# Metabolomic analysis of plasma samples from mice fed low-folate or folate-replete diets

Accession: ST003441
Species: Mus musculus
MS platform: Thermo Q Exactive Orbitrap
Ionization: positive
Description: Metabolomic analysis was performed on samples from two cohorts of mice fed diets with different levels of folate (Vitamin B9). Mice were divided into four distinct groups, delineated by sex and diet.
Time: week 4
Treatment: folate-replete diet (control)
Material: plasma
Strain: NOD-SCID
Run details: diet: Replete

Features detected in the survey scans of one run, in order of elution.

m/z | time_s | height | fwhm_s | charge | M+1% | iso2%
1041.839 | 1653 | 7.8e4 | 3 | - | - | -
1090.034 | 1654 | 1.6e5 | 4 | - | - | -
1034.906 | 1654 | 1.3e5 | 3 | - | - | -
1084.657 | 1654 | 1.0e5 | 2 | - | - | -
1072.003 | 1654 | 9.5e4 | 2 | - | - | -
1092.528 | 1654 | 9.4e4 | 3 | - | - | -
1034.721 | 1654 | 9.2e4 | 2 | - | - | -
1083.084 | 1654 | 7.3e4 | 2 | - | - | -
1094.406 | 1654 | 1.4e5 | 2 | - | - | -
1089.782 | 1654 | 1.5e5 | 3 | - | - | -
1075.201 | 1654 | 1.0e5 | 3 | - | - | -
1077.504 | 1654 | 9.5e4 | 2 | - | - | -
1089.037 | 1654 | 9.4e4 | 2 | - | - | -
1050.303 | 1654 | 8.9e4 | 2 | - | - | -
1084.191 | 1654 | 1.3e5 | 2 | - | - | -
1091.284 | 1654 | 1.1e5 | 12 | - | - | -
1064.111 | 1654 | 8.3e4 | 2 | - | - | -
1094.684 | 1654 | 7.3e4 | 2 | - | - | -
1092.404 | 1655 | 1.3e5 | 2 | - | - | -
1098.457 | 1655 | 1.2e5 | 2 | - | - | -
1074.246 | 1655 | 1.2e5 | 2 | - | - | -
1095.268 | 1655 | 9.1e4 | 2 | - | - | -
1078.079 | 1655 | 7.2e4 | 2 | - | - | -
1089.155 | 1655 | 1.2e5 | 9 | - | - | -
1088.719 | 1655 | 8.2e4 | 2 | - | - | -
1092.157 | 1655 | 1.7e5 | 4 | - | - | -
1063.298 | 1655 | 1.7e5 | 2 | - | - | -
1035.027 | 1655 | 8.7e4 | 3 | - | - | -
1075.127 | 1655 | 8.1e4 | 3 | - | - | -
1082.349 | 1655 | 8.0e4 | 3 | - | - | -
1068.417 | 1656 | 1.0e5 | 3 | - | - | -
1089.284 | 1656 | 2.3e5 | 3 | - | - | -
1089.905 | 1656 | 1.5e5 | 4 | - | - | -
1076.229 | 1656 | 1.0e5 | 3 | - | - | -
1024.140 | 1656 | 8.3e4 | 2 | - | - | -
1060.063 | 1657 | 8.2e4 | 2 | - | - | -
1050.709 | 1657 | 7.2e4 | 2 | - | - | -
1094.960 | 1657 | 9.4e4 | 2 | - | - | -
1072.108 | 1657 | 9.3e4 | 2 | - | - | -
1084.676 | 1657 | 8.1e4 | 2 | - | - | -
